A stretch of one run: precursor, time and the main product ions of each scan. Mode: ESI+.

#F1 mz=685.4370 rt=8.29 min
S (>50%): 685.4365

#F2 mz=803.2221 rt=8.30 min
S (>50%): 803.2199
W (<15%): 117.0639 409.2639 764.5182 783.5375 783.8740 784.2070 784.5466 786.5265 786.7874 787.0328 801.0402 801.2895 801.5453

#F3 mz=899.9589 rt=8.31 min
S (>50%): 899.9600
W (<15%): 172.9590 240.9518 409.2600 467.3033 854.5906 854.8397 855.0950 855.3320 855.5887 855.8331 880.2774 880.6174 881.6013

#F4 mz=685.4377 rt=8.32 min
S (>50%): 685.4373

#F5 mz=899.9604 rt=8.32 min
S (>50%): 899.9605
W (<15%): 172.9594 240.9528 496.3237 554.3745 612.4165 685.4363 803.2172 822.9070 854.5880 854.8453 855.0975 855.3476 855.5886

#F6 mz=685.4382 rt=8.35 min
S (>50%): 685.4372

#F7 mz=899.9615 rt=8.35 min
S (>50%): 899.9606
W (<15%): 172.9581 240.9518 467.3007 496.3319 685.4363 803.2249 803.5623 854.5944 854.8430 855.0901 855.3394 855.5878 856.0935

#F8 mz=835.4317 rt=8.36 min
S (>50%): 685.4376
M (15-50%): 686.4409
W (<15%): 687.4434

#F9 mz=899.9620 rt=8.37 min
S (>50%): 899.9612
W (<15%): 172.9589 240.9511 496.3279 525.3497 554.3693 685.4394 803.2273 822.2356 854.5911 854.8468 855.1018 855.3525 880.6139

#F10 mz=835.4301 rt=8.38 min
S (>50%): 685.4379
M (15-50%): 686.4416
W (<15%): 687.4442

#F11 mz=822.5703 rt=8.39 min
S (>50%): 685.4380
M (15-50%): 686.4417 803.2250 822.5696
W (<15%): 158.1320 687.4462 802.8882 803.5549 803.8883

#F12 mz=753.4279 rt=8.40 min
S (>50%): 685.4383
M (15-50%): 686.4410
W (<15%): 88.0818 687.4471

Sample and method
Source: Paenibacillus
Mass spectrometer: impact HD
Study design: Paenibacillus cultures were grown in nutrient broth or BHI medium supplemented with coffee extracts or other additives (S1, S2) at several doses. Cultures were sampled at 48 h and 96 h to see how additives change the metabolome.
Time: 48 h
Material: bacterial culture extract
Medium: Nutrient Broth
Title: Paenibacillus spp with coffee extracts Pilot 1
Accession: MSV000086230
